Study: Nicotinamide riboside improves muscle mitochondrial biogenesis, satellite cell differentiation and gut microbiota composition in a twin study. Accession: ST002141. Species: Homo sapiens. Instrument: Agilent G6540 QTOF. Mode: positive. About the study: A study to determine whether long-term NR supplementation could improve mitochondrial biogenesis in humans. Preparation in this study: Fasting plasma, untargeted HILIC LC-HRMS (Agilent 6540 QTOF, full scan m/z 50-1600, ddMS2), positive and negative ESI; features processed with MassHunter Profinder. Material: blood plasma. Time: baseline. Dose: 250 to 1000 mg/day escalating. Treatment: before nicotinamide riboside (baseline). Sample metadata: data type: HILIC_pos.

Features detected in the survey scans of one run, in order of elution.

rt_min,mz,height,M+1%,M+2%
1.69,467.333,6.4e2,-,-
1.69,236.939,4.0e2,-,-
1.69,155.117,3.9e2,-,-
1.70,428.338,1.0e3,-,-
1.70,777.695,7.9e2,-,-
1.70,242.222,5.9e2,-,-
1.70,372.273,5.0e2,-,-
1.70,171.149,4.9e2,-,-
1.70,484.409,4.8e2,-,-
1.71,496.421,2.1e3,-,-
1.71,285.298,7.8e2,-,-
1.71,234.042,7.0e2,-,-
1.71,679.517,6.6e2,-,-
1.71,486.292,5.1e2,-,-
1.71,142.097,5.0e2,-,-
1.71,665.459,4.4e2,-,-
1.72,464.313,1.8e3,29,-
1.72,302.196,1.1e3,-,-
1.72,525.373,1.1e3,-,-
1.72,170.127,3.8e2,-,-
1.73,243.184,2.3e3,40,-
1.73,245.152,1.3e3,-,-
1.73,440.277,1.2e3,-,-
1.73,325.200,4.9e2,-,-
1.73,245.192,4.8e2,-,-
1.73,130.097,4.1e2,-,-
1.74,384.347,1.9e3,-,-
1.74,395.356,1.5e3,-,-
1.74,548.274,9.4e2,-,-
1.74,267.133,6.3e2,-,-
1.74,198.159,4.4e2,-,-
1.74,422.350,4.0e2,-,-
1.75,244.191,1.6e3,-,-
1.75,212.144,1.1e3,-,-
1.75,528.307,1.0e3,-,-
1.75,201.161,4.8e2,-,-
1.76,524.273,1.6e3,-,-
1.76,428.383,6.4e2,-,-
1.76,359.123,6.2e2,-,-
1.76,540.245,4.9e2,-,-
1.76,319.282,4.5e2,-,-
1.76,364.141,3.9e2,-,-
1.76,229.194,3.8e2,-,-
1.77,453.397,9.3e2,-,-
1.77,534.313,7.4e2,-,-
1.77,381.341,6.3e2,-,-
1.77,213.195,5.9e2,-,-
1.78,229.200,5.5e2,-,-
1.78,157.133,5.3e2,-,-
1.78,462.263,5.3e2,-,-
1.78,224.129,4.6e2,-,-
1.78,780.558,4.4e2,-,-
1.79,460.280,7.9e2,-,-
1.79,562.346,4.6e2,-,-
1.79,145.076,4.0e2,-,-
1.79,396.357,3.8e2,-,-
1.80,504.305,1.5e3,32,-
1.80,351.329,7.0e2,-,-
1.80,385.348,4.5e2,-,-
1.80,318.228,4.0e2,-,-
1.81,266.114,9.0e2,-,-
1.81,347.314,4.9e2,-,-
1.81,264.127,4.7e2,-,-
1.81,359.128,4.0e2,-,-
1.82,316.321,7.2e2,-,-
1.82,378.326,7.0e2,-,-
1.82,62.929,5.3e2,-,-
1.82,213.139,4.9e2,-,-
1.83,157.134,6.6e2,-,-
1.83,340.350,4.1e2,-,-
1.83,133.076,4.0e2,-,-
1.84,134.117,1.7e3,-,-
1.84,226.083,1.6e3,-,-
1.84,226.159,1.5e3,-,-
1.84,227.176,1.2e3,-,-
1.85,612.321,9.8e2,35,-
1.85,186.077,6.1e2,-,-
1.85,545.342,5.3e2,-,-
1.85,279.167,5.1e2,-,-
1.85,585.475,4.8e2,-,-
1.85,675.676,4.6e2,-,-
1.86,180.089,6.9e2,-,-
1.86,761.586,5.9e2,-,-
1.86,364.306,5.7e2,-,-
1.86,170.130,5.1e2,-,-
1.86,195.184,5.1e2,-,-
1.86,300.201,4.6e2,-,-
1.86,289.292,4.2e2,-,-
1.87,339.345,1.7e3,-,-
1.87,199.130,9.4e2,-,-
1.87,260.070,8.4e2,-,-
1.87,214.182,5.2e2,-,-
1.87,193.142,5.0e2,-,-
1.87,251.185,4.3e2,-,-
1.88,500.275,1.8e3,29,-
1.88,538.539,7.4e2,-,-
1.88,139.051,5.4e2,-,-
1.88,542.323,4.9e2,-,-
1.88,364.144,4.7e2,-,-
1.88,133.060,4.4e2,-,-
1.88,337.275,4.1e2,-,-
1.88,386.125,4.0e2,-,-
1.89,287.172,2.3e3,-,-
1.89,537.535,1.2e3,-,-
1.89,538.346,9.4e2,-,-
1.89,226.110,6.9e2,-,-
1.89,130.050,6.6e2,-,-
1.89,173.128,5.0e2,-,-
1.89,290.284,4.0e2,-,-
1.90,143.154,1.3e3,-,-
1.90,356.192,6.7e2,-,-
1.90,562.347,6.7e2,-,-
1.90,381.338,5.7e2,-,-
1.91,181.073,1.2e3,-,-
1.91,100.050,6.1e2,-,-
1.91,346.132,5.8e2,-,-
1.91,283.177,5.4e2,-,-
1.91,111.091,4.4e2,-,-
1.91,309.297,4.4e2,-,-
1.91,280.238,4.2e2,-,-
1.91,147.984,4.1e2,-,-
1.91,485.357,3.8e2,-,-
1.92,476.275,1.1e3,-,-
1.92,285.298,6.6e2,-,-
1.92,557.444,5.8e2,-,-
1.92,783.572,5.1e2,-,-
1.92,157.072,5.0e2,-,-
1.92,515.411,4.8e2,-,-
1.92,136.049,4.4e2,-,-
1.92,344.228,4.0e2,-,-
1.93,105.954,1.6e3,-,-
1.93,312.326,1.1e3,-,-
1.93,262.253,6.1e2,-,-
1.93,454.373,4.4e2,-,-
1.93,440.358,4.1e2,-,-
1.93,299.139,3.9e2,-,-
1.94,313.156,1.0e3,-,-
1.94,301.119,8.3e2,-,-
1.94,237.232,6.2e2,-,-
1.94,504.310,5.9e2,-,-
1.94,119.089,5.4e2,-,-
1.94,536.335,4.9e2,-,-
1.94,372.272,4.7e2,-,-
1.94,251.154,4.6e2,-,-
1.94,150.127,4.3e2,-,-
1.94,645.496,4.3e2,-,-
1.95,227.174,1.1e3,-,-
1.95,530.321,9.4e2,-,-
1.95,708.498,5.8e2,-,-
1.95,312.157,5.8e2,-,-
1.95,229.198,5.6e2,-,-
1.96,175.079,2.1e3,-,-
1.96,428.337,1.0e3,-,-
1.96,300.205,5.5e2,-,-
1.96,153.138,4.6e2,-,-
1.97,288.123,1.6e3,-,-
1.97,439.191,1.1e3,-,-
1.97,538.352,9.9e2,-,-
1.97,112.039,5.7e2,-,-
1.97,452.279,3.9e2,-,-
1.99,206.118,1.0e3,-,-
1.99,570.255,5.5e2,-,-
1.99,356.188,4.0e2,-,-
2.00,564.248,8.2e2,-,-
2.00,1051.574,5.8e2,-,-
2.00,808.586,5.1e2,-,-
2.00,601.472,4.4e2,-,-
2.00,354.334,4.0e2,-,-
2.01,550.289,1.4e3,32,-
2.01,1027.575,1.2e3,60,-
2.01,174.124,8.5e2,-,-
2.01,409.371,8.4e2,-,-
2.01,1049.559,6.6e2,-,-
2.01,257.222,6.4e2,-,-
2.01,199.128,6.0e2,-,-
2.01,361.274,5.2e2,-,-
2.01,440.383,5.0e2,-,-
2.01,222.113,4.4e2,-,-
2.01,181.171,3.8e2,-,-
2.02,1003.578,2.0e3,79,-
2.02,540.248,1.3e3,32,-
2.02,1025.553,1.2e3,-,-
2.02,546.256,1.1e3,-,-
2.02,391.284,6.8e2,-,-
2.02,591.182,5.6e2,-,-
2.02,601.266,5.4e2,-,-
2.03,497.423,7.7e2,-,-
2.03,281.091,5.1e2,-,-
2.03,272.231,4.9e2,-,-
2.03,808.578,4.7e2,-,-
2.03,601.209,4.6e2,-,-
2.03,484.381,4.5e2,-,-
2.03,422.342,3.8e2,-,-
2.03,89.060,3.8e2,-,-
2.04,663.454,2.3e3,-,-
2.04,359.123,7.0e2,-,-
2.04,385.352,6.1e2,-,-
2.04,428.384,4.9e2,-,-
2.04,506.320,4.3e2,-,-
2.05,365.346,5.3e2,-,-
